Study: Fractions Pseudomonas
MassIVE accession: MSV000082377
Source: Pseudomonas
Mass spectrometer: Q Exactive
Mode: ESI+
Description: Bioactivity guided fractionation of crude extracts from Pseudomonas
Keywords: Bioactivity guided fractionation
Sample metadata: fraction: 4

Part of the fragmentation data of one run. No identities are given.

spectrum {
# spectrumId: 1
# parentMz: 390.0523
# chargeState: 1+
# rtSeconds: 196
M/Z,int
238.011,2
263.042,4
277.023,2
277.059,3
279.038,2
280.004,4
281.053,2
282.019,2
289.057,9
303.041,7
316.044,2
321.029,14
323.045,3
331.016,2
349.025,58
367.036,100
}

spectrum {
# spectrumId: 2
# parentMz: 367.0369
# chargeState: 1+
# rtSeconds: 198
M/Z,int
96.060,2
142.069,4
146.027,2
194.027,2
214.016,13
241.095,3
263.043,3
265.966,2
280.002,2
289.057,2
303.040,3
305.165,2
321.033,9
344.393,2
349.025,55
349.064,3
367.037,100
}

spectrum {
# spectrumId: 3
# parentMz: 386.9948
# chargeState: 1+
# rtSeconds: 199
M/Z,int
94.935,2
120.044,3
132.958,3
145.883,2
148.964,2
210.918,2
217.994,4
251.993,5
285.963,8
285.999,4
287.979,15
298.995,21
301.011,11
301.942,17
303.957,83
309.016,3
311.961,5
313.978,12
315.956,2
317.936,19
319.966,3
324.994,15
327.028,34
343.005,100
386.994,77
}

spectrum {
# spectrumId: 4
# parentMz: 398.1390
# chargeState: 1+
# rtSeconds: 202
M/Z,int
99.044,1
112.019,3
126.982,26
141.070,8
143.085,2
153.070,1
155.085,3
156.009,1
158.024,100
165.069,4
166.078,8
167.086,1
179.086,6
181.101,96
195.116,12
205.101,1
219.115,1
223.111,3
241.122,2
263.104,44
367.096,1
370.035,1
398.139,32
}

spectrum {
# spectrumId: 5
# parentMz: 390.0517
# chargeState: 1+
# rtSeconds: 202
M/Z,int
94.065,2
261.027,1
263.043,4
279.037,2
280.003,4
282.019,2
289.058,7
303.042,6
306.008,2
316.044,2
321.028,13
323.045,2
331.014,2
349.025,56
367.036,100
}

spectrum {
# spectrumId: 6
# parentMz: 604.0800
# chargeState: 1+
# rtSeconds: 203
M/Z,int
77.001,2
84.974,1
160.176,2
220.933,2
263.042,3
280.003,2
289.058,3
321.032,10
349.025,64
367.036,100
499.952,2
554.045,13
572.057,15
}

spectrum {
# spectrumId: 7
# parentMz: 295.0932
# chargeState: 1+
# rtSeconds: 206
M/Z,int
100.021,12
102.037,2
130.032,2
142.032,5
158.010,1
178.032,4
194.027,1
196.042,1
215.037,2
216.045,6
219.059,2
241.053,1
242.060,1
251.013,8
251.104,7
277.029,46
295.093,100
}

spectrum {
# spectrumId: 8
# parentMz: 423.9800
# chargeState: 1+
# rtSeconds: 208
M/Z,int
100.021,31
102.017,13
116.932,2
141.163,2
208.251,2
274.992,3
289.009,100
293.004,4
300.000,9
301.009,3
307.020,19
320.999,15
332.983,2
333.989,71
334.028,3
352.001,3
377.979,2
380.073,2
395.989,3
}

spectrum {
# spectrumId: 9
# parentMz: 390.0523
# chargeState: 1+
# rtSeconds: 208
M/Z,int
94.065,2
238.011,2
263.044,4
277.022,2
277.056,1
279.038,2
280.004,5
282.019,2
289.058,9
303.041,6
306.007,2
316.043,3
321.027,13
323.047,3
349.026,57
367.036,100
390.053,2
}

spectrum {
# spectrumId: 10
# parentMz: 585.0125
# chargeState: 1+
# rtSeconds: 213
M/Z,int
100.021,1
136.022,1
146.060,2
157.935,1
206.026,4
207.034,3
208.042,2
247.016,1
249.961,1
253.957,3
272.977,1
273.986,2
274.993,6
276.931,4
277.939,10
289.009,77
293.004,9
294.942,8
295.949,7
298.993,6
300.000,6
301.008,11
307.019,13
320.998,10
332.982,4
333.989,54
352.000,3
378.987,100
395.990,1
421.983,1
}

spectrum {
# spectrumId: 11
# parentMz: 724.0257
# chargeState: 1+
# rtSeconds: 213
M/Z,int
139.840,1
168.009,16
183.149,5
186.143,1
201.022,2
211.144,3
216.147,1
268.166,2
310.211,1
381.249,2
391.687,1
399.963,1
400.968,100
433.947,30
485.922,2
514.747,1
540.464,1
622.972,6
724.016,2
}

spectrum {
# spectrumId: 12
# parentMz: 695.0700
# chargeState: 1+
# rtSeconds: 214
M/Z,int
168.009,5
188.228,6
216.862,5
217.237,5
226.054,5
329.193,32
367.036,9
371.006,19
475.000,9
561.122,11
594.021,100
617.088,10
695.068,97
}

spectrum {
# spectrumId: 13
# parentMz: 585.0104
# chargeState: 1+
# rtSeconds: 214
M/Z,int
80.956,2
146.027,3
206.026,4
243.941,3
274.993,3
276.931,3
277.938,6
289.009,75
293.004,6
294.942,5
295.948,5
298.992,4
300.001,3
301.008,12
307.019,14
320.998,12
333.989,53
344.654,3
373.978,3
378.987,100
}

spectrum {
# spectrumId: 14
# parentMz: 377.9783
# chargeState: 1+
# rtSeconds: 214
M/Z,int
82.065,2
100.022,38
146.060,3
169.972,1
173.967,1
187.982,2
209.984,2
270.207,1
274.992,1
284.221,4
286.992,2
289.009,100
293.004,5
294.940,1
300.001,3
301.009,5
307.019,16
313.058,1
320.999,13
330.035,4
332.981,3
333.988,20
}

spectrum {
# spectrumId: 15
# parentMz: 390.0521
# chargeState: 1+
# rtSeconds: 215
M/Z,int
95.049,2
123.044,2
140.071,3
251.014,1
263.042,3
277.022,2
277.056,1
279.037,2
280.004,4
282.019,2
283.999,1
289.057,7
303.042,6
306.007,2
316.046,2
321.027,10
323.046,3
331.015,2
349.025,54
367.036,100
}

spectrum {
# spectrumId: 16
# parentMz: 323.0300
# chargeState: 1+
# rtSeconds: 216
M/Z,int
102.037,1
126.037,1
146.027,1
178.032,1
219.059,2
250.005,2
277.029,43
279.061,1
305.024,46
323.034,100
}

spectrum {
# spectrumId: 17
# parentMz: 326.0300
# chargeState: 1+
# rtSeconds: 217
M/Z,int
82.065,2
83.069,2
90.037,4
91.041,1
94.065,1
97.011,1
100.021,4
101.025,1
102.037,1
120.044,3
121.048,3
128.053,27
129.056,16
137.005,1
146.027,7
147.031,3
162.041,2
163.044,1
172.042,9
173.046,6
178.032,5
180.047,1
181.051,1
190.032,6
191.035,11
192.047,2
193.050,2
253.006,1
261.984,1
279.026,4
280.029,35
307.986,1
308.024,46
326.035,100
}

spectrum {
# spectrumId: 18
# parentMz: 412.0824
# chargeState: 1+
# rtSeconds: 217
M/Z,int
90.037,69
100.021,86
137.005,7
144.011,59
178.031,20
179.902,4
180.047,23
190.032,12
190.048,4
205.042,24
208.043,32
224.020,67
275.029,3
279.061,24
282.804,3
309.833,3
321.028,4
323.052,61
349.025,47
367.036,100
}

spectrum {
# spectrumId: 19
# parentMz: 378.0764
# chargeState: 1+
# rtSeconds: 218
M/Z,int
100.021,100
136.062,2
155.064,1
155.085,1
169.001,1
180.048,2
183.117,2
207.117,2
225.127,4
243.137,2
279.061,6
289.009,15
307.018,2
320.998,2
333.988,3
347.033,2
378.076,16
}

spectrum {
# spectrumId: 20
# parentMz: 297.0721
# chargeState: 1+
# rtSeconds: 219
M/Z,int
80.029,5
85.076,31
88.022,28
90.037,7
100.021,27
121.028,41
137.005,7
143.910,6
146.009,6
158.927,6
160.025,24
173.199,5
175.086,100
190.032,75
192.048,12
204.932,8
205.097,20
206.027,7
208.042,50
216.045,12
221.074,60
222.004,37
222.023,6
232.927,60
250.006,28
250.937,24
279.007,69
279.060,7
297.074,38
}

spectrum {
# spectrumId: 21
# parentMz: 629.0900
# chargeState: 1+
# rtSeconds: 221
M/Z,int
100.021,6
106.897,5
162.040,8
240.886,5
313.222,6
321.031,19
323.045,5
349.025,53
367.035,100
510.055,12
538.045,22
629.094,57
}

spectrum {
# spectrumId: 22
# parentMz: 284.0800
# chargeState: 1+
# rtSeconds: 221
M/Z,int
102.037,28
103.041,10
104.033,28
105.036,8
115.045,5
117.040,3
118.044,1
121.048,1
128.053,34
129.056,25
130.049,34
131.052,23
164.036,18
165.040,16
175.088,1
176.089,1
181.050,3
183.046,2
190.032,10
191.035,38
192.027,14
193.031,31
198.155,1
222.078,1
224.073,1
225.001,2
232.062,1
284.076,100
}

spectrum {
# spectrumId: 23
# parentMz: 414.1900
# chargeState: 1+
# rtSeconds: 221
M/Z,int
85.101,5
89.004,2
146.027,15
178.033,2
208.043,9
214.089,11
256.100,3
270.079,11
289.007,3
302.106,6
326.177,3
336.163,4
336.867,2
369.034,3
396.183,6
397.049,2
414.194,100
}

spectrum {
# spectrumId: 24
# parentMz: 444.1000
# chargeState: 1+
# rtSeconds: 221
M/Z,int
112.022,3
132.047,2
137.005,28
167.176,2
173.071,3
190.032,22
205.043,57
208.043,100
222.058,5
231.059,2
242.050,4
275.030,20
336.079,9
394.067,16
412.074,16
426.093,12
430.049,3
444.105,8
}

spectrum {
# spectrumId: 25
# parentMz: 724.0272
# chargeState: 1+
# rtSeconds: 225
M/Z,int
102.037,4
124.019,4
168.009,22
190.032,3
235.083,1
244.993,2
328.945,2
367.989,3
400.968,100
418.979,2
433.947,11
622.972,6
}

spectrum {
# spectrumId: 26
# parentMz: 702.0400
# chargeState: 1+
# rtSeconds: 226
M/Z,int
94.065,9
100.021,5
102.037,27
128.053,20
146.027,71
172.042,8
178.032,6
190.032,32
191.040,12
219.059,19
223.012,22
224.020,10
246.082,4
247.090,84
274.993,5
276.931,5
277.938,4
280.070,3
289.009,100
291.079,5
293.003,9
294.941,9
300.000,9
301.009,9
307.019,15
320.998,12
324.059,8
325.067,61
333.988,81
352.000,4
377.978,14
378.986,29
395.989,5
499.941,3
600.993,3
702.038,5
}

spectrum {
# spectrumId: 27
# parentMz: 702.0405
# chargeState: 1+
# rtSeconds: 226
M/Z,int
94.065,9
100.021,5
102.037,29
128.053,22
146.027,71
172.042,8
178.032,5
189.024,3
190.032,32
191.040,13
219.059,20
223.012,22
224.020,10
246.082,4
247.090,85
274.993,6
276.931,4
277.938,4
280.069,3
289.009,100
291.079,5
293.004,10
294.941,8
295.950,3
300.001,9
301.008,9
307.019,15
320.999,12
324.059,7
325.067,65
333.989,82
351.999,3
377.979,15
378.986,29
395.989,4
702.040,5
}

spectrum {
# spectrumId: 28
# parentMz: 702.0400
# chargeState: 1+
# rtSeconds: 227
M/Z,int
94.065,9
100.021,4
102.037,25
128.053,21
146.027,70
172.043,8
178.032,5
190.032,31
191.040,12
219.059,19
223.012,23
224.020,12
246.082,3
247.090,86
274.993,4
276.931,4
277.938,3
280.069,3
289.009,100
291.079,5
293.003,9
294.941,8
295.949,3
300.001,9
301.008,9
307.019,15
320.999,13
324.059,8
325.067,60
333.988,85
351.999,3
377.978,12
378.986,31
395.989,6
600.990,3
702.039,5
}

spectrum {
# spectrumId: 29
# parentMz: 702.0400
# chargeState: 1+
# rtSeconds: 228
M/Z,int
94.065,8
100.021,5
102.037,24
128.053,19
146.027,68
146.059,3
172.042,8
178.032,4
190.032,29
191.040,12
219.059,19
223.012,22
224.020,10
246.082,4
247.090,80
274.993,6
276.931,4
277.938,3
280.069,3
289.009,100
291.079,6
293.004,9
294.941,9
300.001,8
301.008,9
307.019,14
320.999,12
324.059,8
325.067,59
332.979,3
333.989,77
352.001,3
377.979,13
378.987,28
395.988,4
702.040,5
}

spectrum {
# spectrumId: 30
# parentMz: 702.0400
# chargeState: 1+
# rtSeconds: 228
M/Z,int
94.065,8
100.021,6
102.037,29
128.053,19
146.027,68
172.042,8
178.032,6
189.025,4
190.032,32
191.040,12
219.059,18
223.012,22
224.020,12
246.082,4
247.090,79
274.994,5
276.931,4
277.938,4
289.009,100
291.079,4
293.004,9
294.941,8
300.001,8
301.009,9
307.019,17
320.998,13
324.059,7
325.067,59
326.913,3
333.989,72
352.000,4
377.978,15
378.986,29
395.990,3
600.994,3
702.039,5
}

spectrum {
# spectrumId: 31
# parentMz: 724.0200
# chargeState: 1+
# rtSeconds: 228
M/Z,int
102.037,4
124.019,3
168.009,17
190.031,3
328.947,2
367.989,2
399.963,2
400.968,100
418.980,2
433.948,10
622.975,6
724.018,2
}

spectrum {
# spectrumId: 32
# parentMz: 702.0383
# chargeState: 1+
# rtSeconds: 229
M/Z,int
94.065,9
100.021,5
102.037,22
128.053,22
146.027,72
172.042,10
178.032,5
189.024,3
190.032,32
191.040,11
219.058,17
223.012,21
224.020,10
246.081,4
247.090,77
274.992,4
276.931,5
277.939,4
280.069,3
289.009,100
291.078,5
293.003,7
294.941,12
300.001,9
301.009,11
307.019,14
320.998,13
324.059,9
325.067,64
330.036,3
333.989,76
377.979,13
378.987,26
395.990,5
600.989,4
702.037,6
}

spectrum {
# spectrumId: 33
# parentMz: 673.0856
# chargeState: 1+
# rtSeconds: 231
M/Z,int
94.065,4
95.073,1
100.022,5
128.053,16
146.027,1
172.043,7
190.032,3
206.029,1
246.002,3
247.997,1
263.043,4
289.058,6
297.110,1
303.037,4
305.014,1
321.027,12
323.046,3
325.067,25
331.014,3
347.049,13
348.052,4
349.023,60
367.036,100
510.054,4
520.062,3
538.048,6
673.085,29
}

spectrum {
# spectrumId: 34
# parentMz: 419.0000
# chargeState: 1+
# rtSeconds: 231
M/Z,int
82.065,1
146.060,3
173.966,1
232.959,1
247.017,1
273.985,2
274.993,3
276.930,2
282.941,1
289.009,100
293.003,7
294.941,3
300.001,5
301.008,6
307.019,18
318.965,1
320.998,14
330.036,3
332.980,2
333.989,57
351.998,2
377.977,1
395.987,2
}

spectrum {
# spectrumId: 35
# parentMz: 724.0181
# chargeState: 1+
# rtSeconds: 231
M/Z,int
102.037,3
124.019,3
143.085,13
168.009,22
190.031,2
209.132,3
227.143,5
245.153,5
328.947,1
367.989,3
400.968,100
433.948,9
480.117,4
622.977,6
}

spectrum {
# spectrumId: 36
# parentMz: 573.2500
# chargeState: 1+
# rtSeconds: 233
M/Z,int
121.035,2
221.919,2
297.081,3
297.109,98
299.125,100
315.090,11
319.091,41
333.101,9
337.071,12
371.048,2
}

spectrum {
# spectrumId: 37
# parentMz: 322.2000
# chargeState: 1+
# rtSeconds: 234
M/Z,int
79.897,2
120.969,2
167.086,3
175.075,22
177.205,2
190.032,100
195.117,29
213.127,30
220.992,3
223.111,3
236.040,3
241.122,30
241.936,2
259.133,75
290.792,2
304.064,15
}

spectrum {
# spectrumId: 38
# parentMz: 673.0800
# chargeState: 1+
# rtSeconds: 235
M/Z,int
100.022,4
110.093,2
128.053,16
172.043,12
263.042,3
289.058,4
303.038,8
321.028,16
323.046,3
325.068,23
331.015,3
347.052,2
349.025,62
367.036,100
397.096,3
435.323,3
538.050,4
569.098,2
626.111,3
673.082,31
}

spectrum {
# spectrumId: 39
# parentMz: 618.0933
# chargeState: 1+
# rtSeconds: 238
M/Z,int
146.060,1
173.966,1
180.093,3
181.100,1
240.114,8
246.020,7
247.021,3
274.994,5
276.931,2
277.938,1
282.940,1
289.009,100
291.996,1
293.003,7
294.941,4
300.001,8
301.008,6
307.019,17
320.998,16
330.034,1
332.981,1
333.989,83
352.000,3
364.047,2
377.981,3
378.987,18
395.989,4
}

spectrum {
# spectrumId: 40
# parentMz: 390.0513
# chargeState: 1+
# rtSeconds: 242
M/Z,int
76.039,2
90.055,1
199.057,2
238.011,2
263.043,3
277.022,2
277.058,1
279.038,2
280.003,6
282.019,2
283.114,4
289.058,8
301.125,4
303.036,6
306.006,2
316.045,2
321.027,11
323.046,3
331.015,1
349.025,55
367.036,100
}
